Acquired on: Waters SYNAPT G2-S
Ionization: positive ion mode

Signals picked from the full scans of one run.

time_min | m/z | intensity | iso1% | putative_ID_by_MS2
0.56 | 129.015 | 1.7e4 | - |
0.62 | 170.093 | 2.0e4 | - |
0.62 | 110.072 | 6.4e3 | - |
0.70 | 114.067 | 4.1e5 | - |
0.70 | 118.087 | 8.6e4 | 5 |
0.70 | 140.069 | 1.1e4 | - |
0.76 | 144.103 | 2.1e6 | 6 |
0.76 | 132.066 | 3.9e4 | - |
0.76 | 166.085 | 7.9e3 | - |
0.76 | 124.087 | 6.5e3 | - |
0.76 | 156.077 | 5.8e3 | - |
0.76 | 154.049 | 5.8e3 | - |
0.76 | 130.087 | 5.5e3 | - |
0.76 | 180.895 | 4.5e3 | - |
0.76 | 171.077 | 4.2e3 | - |
0.85 | 144.066 | 1.6e4 | - |
0.85 | 182.080 | 1.5e4 | - |
0.85 | 188.103 | 1.1e4 | - |
0.85 | 150.078 | 8.2e3 | - |
0.85 | 136.039 | 6.9e3 | - |
0.85 | 203.139 | 4.5e3 | - |
0.91 | 271.075 | 1.8e5 | 11 |
0.91 | 204.123 | 9.2e4 | - |
0.91 | 293.057 | 8.5e4 | 11 |
0.91 | 208.043 | 7.7e4 | 11 | C10H10NO2S+
0.91 | 182.027 | 7.0e4 | 10 |
0.91 | 140.017 | 5.4e4 | - |
0.91 | 169.036 | 3.3e4 | 6 |
0.91 | 312.117 | 3.3e4 | - |
0.91 | 254.048 | 2.9e4 | 14 |
0.91 | 225.069 | 2.5e4 | 24 |
0.91 | 166.032 | 2.0e4 | - |
0.91 | 290.135 | 2.0e4 | - |
0.91 | 142.087 | 7.8e3 | - |
0.91 | 553.164 | 6.9e3 | - |
0.91 | 267.059 | 5.3e3 | - |
0.91 | 190.119 | 3.8e3 | - |
0.99 | 215.016 | 1.2e5 | 6 |
0.99 | 167.057 | 2.7e4 | - |
0.99 | 236.998 | 1.9e4 | 6 |
0.99 | 226.119 | 1.0e4 | - |
0.99 | 272.124 | 5.9e3 | - |
0.99 | 173.056 | 5.2e3 | - |
0.99 | 110.035 | 4.6e3 | - |
0.99 | 153.041 | 3.6e3 | - |
1.05 | 229.155 | 4.5e5 | - |
1.05 | 202.119 | 4.0e4 | 10 |
1.05 | 262.129 | 1.8e4 | - |
1.05 | 201.956 | 6.9e3 | - |
1.05 | 139.003 | 5.2e3 | - |
1.10 | 239.101 | 4.3e4 | - |
1.10 | 160.108 | 3.3e4 | - |
1.10 | 344.059 | 1.9e4 | - |
1.10 | 146.082 | 1.5e4 | - |
1.10 | 165.055 | 1.0e4 | - |
1.10 | 119.050 | 8.5e3 | - |
1.10 | 123.045 | 7.9e3 | - |
1.10 | 215.139 | 7.8e3 | 14 |
1.10 | 217.118 | 7.6e3 | - |
1.10 | 235.119 | 7.6e3 | - |
1.10 | 112.076 | 6.1e3 | - |
1.10 | 147.045 | 6.0e3 | - |
1.10 | 130.050 | 6.0e3 | - |
1.10 | 383.094 | 5.9e3 | - |
1.10 | 194.043 | 5.3e3 | - |
1.10 | 157.098 | 5.1e3 | 13 |
1.10 | 199.108 | 4.6e3 | - |
1.10 | 171.113 | 4.5e3 | - |
1.10 | 248.149 | 4.5e3 | - |
1.10 | 101.060 | 4.1e3 | - |
1.10 | 212.054 | 4.0e3 | - |
1.10 | 158.082 | 3.8e3 | - |
1.18 | 241.155 | 5.2e4 | 14 |
1.18 | 367.150 | 3.4e4 | 20 |
1.18 | 262.038 | 1.7e4 | - |
1.18 | 216.033 | 1.7e4 | - |
1.18 | 136.076 | 1.5e4 | - |
1.18 | 284.020 | 1.2e4 | - |
1.18 | 231.084 | 1.0e4 | - |
1.18 | 204.134 | 1.0e4 | - |
1.18 | 211.108 | 7.4e3 | - |
1.18 | 306.002 | 6.2e3 | - |
1.18 | 303.070 | 5.2e3 | - |
1.18 | 127.039 | 5.0e3 | - |
1.18 | 116.071 | 4.2e3 | - |
1.18 | 389.133 | 3.8e3 | - |
1.18 | 247.108 | 3.8e3 | - |
1.18 | 325.053 | 3.6e3 | - |
1.24 | 247.129 | 1.6e4 | 12 |
1.24 | 171.088 | 8.2e3 | - |
1.24 | 274.103 | 7.1e3 | - |
1.24 | 256.093 | 4.1e3 | - |
1.32 | 174.124 | 7.8e4 | 8 |
1.32 | 170.093 | 4.7e4 | - |
1.32 | 136.062 | 1.1e4 | - |
1.32 | 100.076 | 7.3e3 | - |
1.32 | 142.098 | 7.1e3 | - |
1.32 | 269.111 | 5.0e3 | - |
1.38 | 153.067 | 1.1e5 | 7 |
1.38 | 275.991 | 4.0e4 | 9 |
1.38 | 136.040 | 2.0e4 | - |
1.38 | 330.059 | 1.0e4 | - |
1.38 | 291.965 | 1.0e4 | 10 |
1.38 | 154.050 | 6.3e3 | - |
1.46 | 447.106 | 7.7e4 | 18 | C17H23N2O10S+
1.46 | 232.028 | 6.8e4 | - | Paracetamol sulfate, C8H9NO5S [M+H]+
1.46 | 469.089 | 1.4e4 | - |
1.46 | 269.975 | 1.0e4 | 11 |
1.46 | 144.066 | 1.0e4 | - |
1.46 | 196.035 | 9.9e3 | - |
1.46 | 528.992 | 7.3e3 | 19 |
1.51 | 276.144 | 4.6e4 | 13 |
1.51 | 343.063 | 3.9e4 | 13 |
1.51 | 257.113 | 1.7e4 | 13 |
1.51 | 182.068 | 1.4e4 | - |
1.51 | 239.100 | 1.2e4 | 21 |
1.51 | 140.082 | 9.9e3 | - |
1.51 | 166.050 | 4.9e3 | - |
1.51 | 167.032 | 4.8e3 | - |
1.57 | 380.095 | 8.3e4 | 15 |
1.57 | 218.139 | 1.9e4 | 11 |
1.57 | 203.082 | 1.8e4 | - |
1.57 | 407.115 | 1.6e4 | - |
1.57 | 221.092 | 1.3e4 | - |
1.57 | 155.082 | 9.7e3 | - |
1.57 | 396.068 | 7.6e3 | - |
1.57 | 158.060 | 4.4e3 | - |
1.57 | 633.096 | 4.4e3 | 23 |
1.57 | 157.076 | 4.0e3 | - |
1.65 | 167.057 | 5.9e4 | - | C6H7N4O2+
1.65 | 108.045 | 1.7e4 | - |
1.65 | 260.149 | 1.3e4 | - |
1.65 | 204.064 | 1.0e4 | - |
1.65 | 603.086 | 9.2e3 | - |
1.65 | 493.181 | 7.7e3 | - |
1.65 | 597.068 | 6.0e3 | - |
1.65 | 372.066 | 5.1e3 | - |
1.71 | 152.071 | 2.5e6 | 7 |
1.71 | 328.103 | 7.9e5 | - |
1.71 | 350.084 | 7.3e5 | 13 |
1.71 | 110.061 | 3.4e5 | 5 |
1.71 | 174.053 | 6.0e4 | 10 |
1.71 | 366.058 | 4.7e4 | - |
1.71 | 262.165 | 2.4e4 | - |
1.71 | 388.134 | 1.3e4 | - |
1.71 | 227.103 | 5.9e3 | - |
1.71 | 109.052 | 4.9e3 | - |
1.79 | 271.075 | 6.6e5 | - |
1.79 | 208.043 | 3.3e5 | - |
1.79 | 182.028 | 2.9e5 | - |
1.79 | 140.017 | 2.4e5 | - |
1.79 | 254.048 | 1.2e5 | - |
1.79 | 166.033 | 8.3e4 | - |
1.79 | 367.150 | 6.6e4 | - |
1.79 | 293.057 | 5.9e4 | - |
1.79 | 245.150 | 5.0e4 | - |
1.79 | 290.160 | 3.8e4 | 14 |
1.79 | 168.064 | 1.1e4 | - |
1.79 | 158.082 | 6.0e3 | - |
1.79 | 211.108 | 5.8e3 | - |
1.79 | 288.144 | 5.7e3 | - |
1.79 | 171.114 | 5.0e3 | - |
1.85 | 120.081 | 1.2e5 | 8 |
1.85 | 182.081 | 1.2e5 | 10 | C9H12NO3+
1.85 | 180.088 | 8.7e4 | 11 | C7H10N5O+
1.85 | 132.066 | 3.6e4 | - |
1.85 | 100.076 | 1.6e4 | - |
1.85 | 103.055 | 1.3e4 | - |
1.85 | 169.098 | 9.9e3 | - |
1.85 | 358.112 | 7.4e3 | - |
1.85 | 226.119 | 7.3e3 | - |
1.85 | 140.071 | 5.7e3 | - |
1.85 | 170.081 | 4.8e3 | - |
1.85 | 154.050 | 4.5e3 | - |
1.93 | 148.113 | 1.2e5 | - |
1.93 | 279.134 | 9.6e4 | - |
1.93 | 132.045 | 5.7e4 | 10 |
1.93 | 367.063 | 2.6e4 | - |
1.93 | 255.134 | 2.6e4 | - |
1.93 | 302.160 | 1.3e4 | - |
1.93 | 213.124 | 9.7e3 | - |
1.93 | 199.022 | 9.6e3 | - |
1.93 | 269.111 | 8.5e3 | - |
1.93 | 192.102 | 7.1e3 | - |
1.93 | 301.085 | 5.8e3 | - |
1.93 | 254.102 | 5.6e3 | - |
1.93 | 139.039 | 4.7e3 | - |
1.93 | 129.056 | 4.2e3 | - |
1.93 | 184.097 | 3.9e3 | - |
2.00 | 181.072 | 7.7e5 | - |
2.00 | 188.071 | 2.4e5 | - |
2.00 | 247.129 | 1.6e5 | 10 |
2.00 | 146.061 | 1.1e5 | - |
2.00 | 201.124 | 7.9e4 | - |
2.00 | 132.102 | 6.4e4 | 12 |
2.00 | 144.081 | 3.6e4 | - |
2.00 | 118.066 | 3.3e4 | - |
2.00 | 240.134 | 3.0e4 | - |
2.00 | 286.140 | 2.7e4 | 14 |
2.00 | 399.126 | 1.8e4 | - |
2.00 | 195.113 | 1.6e4 | - |
2.00 | 229.155 | 1.5e4 | - |
2.00 | 229.118 | 1.4e4 | - |
2.00 | 136.040 | 1.4e4 | - |
2.00 | 173.056 | 1.1e4 | - |
2.00 | 143.073 | 9.9e3 | - |
2.00 | 167.069 | 8.7e3 | - |
2.00 | 268.129 | 8.6e3 | - |
2.00 | 159.092 | 7.7e3 | - |
2.00 | 142.065 | 7.6e3 | - |
2.00 | 209.128 | 7.3e3 | - |
2.00 | 196.096 | 7.1e3 | - |
2.00 | 283.128 | 7.0e3 | - |
2.00 | 183.113 | 6.4e3 | - |
2.00 | 387.162 | 5.7e3 | - |
2.00 | 344.207 | 5.2e3 | - |
2.00 | 145.063 | 4.7e3 | - |
2.00 | 115.055 | 4.5e3 | - |
2.00 | 117.058 | 4.1e3 | - |
2.00 | 267.133 | 3.9e3 | - |
2.06 | 313.086 | 6.6e5 | - |
2.06 | 208.043 | 4.2e5 | 10 | C10H10NO2S+
2.06 | 211.058 | 2.0e5 | - |
2.06 | 166.033 | 1.3e5 | 10 |
2.06 | 271.075 | 1.2e5 | - |
2.06 | 151.040 | 7.9e4 | - |
2.06 | 162.055 | 4.3e4 | - |
2.06 | 140.017 | 4.1e4 | - |
2.06 | 385.147 | 2.3e4 | 19 |
2.06 | 235.108 | 2.0e4 | - |
2.06 | 123.045 | 8.3e3 | - |
2.06 | 281.149 | 8.2e3 | - |
2.06 | 255.084 | 6.5e3 | - |
2.06 | 253.117 | 5.8e3 | - |
2.06 | 163.039 | 5.6e3 | - |
2.06 | 326.160 | 4.8e3 | - |
2.06 | 222.097 | 4.0e3 | - |
2.06 | 177.112 | 3.8e3 | - |
2.14 | 153.055 | 7.9e4 | - |
2.14 | 288.181 | 7.1e4 | - |
2.14 | 317.121 | 5.8e4 | - |
2.14 | 125.060 | 3.4e4 | - |
2.14 | 166.087 | 2.5e4 | 13 |
2.14 | 195.065 | 1.8e4 | - |
2.14 | 116.071 | 1.5e4 | - |
2.14 | 227.139 | 1.3e4 | - |
2.14 | 346.222 | 9.1e3 | - |
2.14 | 133.087 | 7.0e3 | - |
2.14 | 327.140 | 6.9e3 | - |
2.14 | 154.087 | 6.3e3 | - |
2.14 | 427.157 | 6.2e3 | - |
2.14 | 151.076 | 6.1e3 | - |
2.14 | 357.116 | 6.0e3 | - |
2.14 | 208.097 | 5.7e3 | - |
2.14 | 241.106 | 4.9e3 | - |
2.14 | 117.071 | 4.3e3 | - |
2.14 | 252.086 | 4.3e3 | - |
2.14 | 119.086 | 4.2e3 | - |
2.14 | 314.196 | 4.1e3 | - |
2.14 | 429.172 | 4.1e3 | - |
2.20 | 363.162 | 7.2e4 | - |
2.20 | 177.055 | 5.1e4 | 12 |
2.20 | 197.129 | 3.8e4 | - |
2.20 | 149.060 | 7.5e3 | - |
2.20 | 360.202 | 7.2e3 | - |
2.20 | 147.045 | 6.3e3 | - |
2.20 | 290.195 | 5.9e3 | - |
2.20 | 135.117 | 4.1e3 | - |
2.28 | 395.095 | 3.1e5 | 14 |
2.28 | 407.188 | 2.8e5 | - |
2.28 | 219.063 | 9.1e4 | - |
2.28 | 137.060 | 8.7e4 | - |
2.28 | 179.071 | 5.8e4 | - |
2.28 | 263.103 | 4.1e4 | - |
2.28 | 245.092 | 3.2e4 | - |
2.28 | 330.191 | 3.0e4 | - |
2.28 | 175.087 | 2.6e4 | - |
2.28 | 197.081 | 2.3e4 | - |
2.28 | 134.061 | 2.3e4 | - |
2.28 | 261.124 | 1.6e4 | - |
2.28 | 401.142 | 9.9e3 | 20 |
2.28 | 381.115 | 6.7e3 | 16 |
2.28 | 181.086 | 5.3e3 | - |
2.28 | 163.076 | 5.1e3 | - |
2.28 | 214.107 | 4.7e3 | - |
2.28 | 189.090 | 4.2e3 | - |
2.34 | 130.051 | 1.3e6 | - |
2.34 | 136.076 | 1.8e5 | - |
2.34 | 129.067 | 1.7e5 | - |
2.34 | 247.108 | 1.3e5 | - |
2.34 | 147.077 | 8.8e4 | - |
2.34 | 438.238 | 2.6e4 | - |
2.34 | 183.081 | 2.2e4 | - |
2.34 | 300.181 | 1.4e4 | - |
2.34 | 199.076 | 1.4e4 | 16 |
2.34 | 340.176 | 1.1e4 | - |
2.34 | 153.070 | 7.8e3 | - |
2.34 | 165.070 | 4.2e3 | - |
2.42 | 265.117 | 8.1e5 | - | C13H16N2O4 [M+H]+
2.42 | 213.091 | 9.8e4 | - | C14H13O2+
2.42 | 478.207 | 6.8e4 | - |
2.42 | 243.134 | 6.5e4 | - |
2.42 | 118.066 | 1.7e4 | - |
2.42 | 267.121 | 1.6e4 | - |
2.42 | 152.063 | 1.2e4 | - |
2.42 | 199.096 | 9.9e3 | - |
2.42 | 397.110 | 9.1e3 | - |
2.42 | 467.190 | 9.1e3 | - |
2.42 | 202.048 | 6.6e3 | - |
2.42 | 165.055 | 5.3e3 | - |
2.42 | 285.123 | 5.1e3 | - |
2.42 | 359.131 | 3.9e3 | - |
2.48 | 177.055 | 8.2e4 | - |
2.48 | 292.158 | 5.3e4 | - |
2.48 | 130.066 | 4.7e4 | - |
2.48 | 322.132 | 1.4e4 | - |
2.48 | 326.196 | 1.1e4 | - |
2.48 | 395.131 | 9.6e3 | - |
2.48 | 197.117 | 8.3e3 | - |
2.48 | 346.132 | 7.9e3 | - |
2.48 | 311.146 | 4.2e3 | 20 |
2.48 | 165.091 | 3.8e3 | - |
2.48 | 179.107 | 3.6e3 | - |
2.54 | 283.115 | 5.4e4 | - |
2.54 | 346.222 | 1.3e4 | - |
2.54 | 480.186 | 1.2e4 | - |
2.54 | 297.144 | 9.7e3 | - |
2.54 | 403.157 | 9.2e3 | - |
2.54 | 385.111 | 9.0e3 | - |
2.54 | 281.099 | 8.7e3 | - |
2.54 | 350.086 | 8.6e3 | 26 |
2.54 | 316.212 | 7.5e3 | - |
2.54 | 209.080 | 6.9e3 | - |
2.54 | 237.074 | 6.4e3 | - |
2.54 | 425.178 | 6.2e3 | 22 |
2.54 | 342.191 | 5.7e3 | - |
2.54 | 309.131 | 4.8e3 | - |
2.62 | 225.110 | 2.5e5 | 9 |
2.62 | 239.090 | 3.2e4 | - |
2.62 | 302.196 | 2.7e4 | - |
2.62 | 389.123 | 2.7e4 | 20 |
2.62 | 135.045 | 2.7e4 | - |
2.62 | 149.097 | 1.4e4 | - |
2.62 | 371.167 | 1.2e4 | - |
2.62 | 367.137 | 9.5e3 | - |
2.62 | 247.093 | 9.1e3 | - |
2.62 | 146.061 | 9.0e3 | - |
2.62 | 269.136 | 7.1e3 | - |
2.62 | 167.107 | 5.9e3 | - |
2.62 | 191.107 | 5.1e3 | - |
2.62 | 107.086 | 4.5e3 | - |
2.62 | 121.102 | 3.6e3 | - |
2.68 | 369.152 | 9.2e4 | - |
2.68 | 260.186 | 5.0e4 | - |
2.68 | 130.051 | 4.5e4 | - |
2.68 | 211.145 | 1.1e4 | - |
2.68 | 254.101 | 6.5e3 | - |
2.68 | 193.122 | 5.1e3 | - |
2.68 | 489.196 | 4.5e3 | - |
2.68 | 380.179 | 4.2e3 | - |
2.76 | 387.126 | 1.2e4 | - |
2.76 | 223.095 | 6.0e3 | 12 |
2.76 | 211.094 | 5.1e3 | - |
2.76 | 371.132 | 4.0e3 | - |
2.82 | 374.085 | 1.7e5 | - |
2.82 | 130.066 | 1.6e5 | - |
2.82 | 451.194 | 2.3e4 | 26 |
2.82 | 177.128 | 2.1e4 | - |
2.82 | 237.074 | 1.6e4 | - |
2.82 | 429.211 | 1.1e4 | - |
2.82 | 182.129 | 8.1e3 | - |
2.82 | 373.147 | 7.6e3 | - |
2.82 | 217.159 | 6.2e3 | - |
2.90 | 167.071 | 1.3e4 | - |
2.90 | 328.212 | 9.4e3 | 25 |
2.90 | 307.116 | 7.4e3 | - |
2.90 | 427.194 | 6.4e3 | - |
2.90 | 239.126 | 5.1e3 | - |
2.90 | 285.131 | 3.6e3 | - |
2.96 | 397.110 | 4.7e4 | - |
2.96 | 221.079 | 2.6e4 | - |
2.96 | 383.131 | 2.3e4 | 16 |
2.96 | 163.076 | 1.1e4 | - |
2.96 | 207.100 | 9.3e3 | 13 |
2.96 | 135.081 | 5.6e3 | - |
2.96 | 283.115 | 4.9e3 | - |
3.02 | 279.132 | 3.4e5 | - |
3.02 | 257.150 | 2.5e5 | - |
3.02 | 403.157 | 6.9e4 | - |
3.02 | 130.050 | 2.5e4 | - |
3.02 | 344.207 | 2.3e4 | 17 |
3.02 | 359.132 | 1.3e4 | - |
3.02 | 147.079 | 1.2e4 | - |
3.02 | 129.067 | 1.0e4 | - |
3.02 | 227.126 | 1.0e4 | - |
3.02 | 399.126 | 9.8e3 | 19 |
3.02 | 120.081 | 8.8e3 | - |
3.02 | 265.105 | 8.2e3 | - |
3.02 | 262.105 | 7.1e3 | - |
3.02 | 111.081 | 5.7e3 | - |
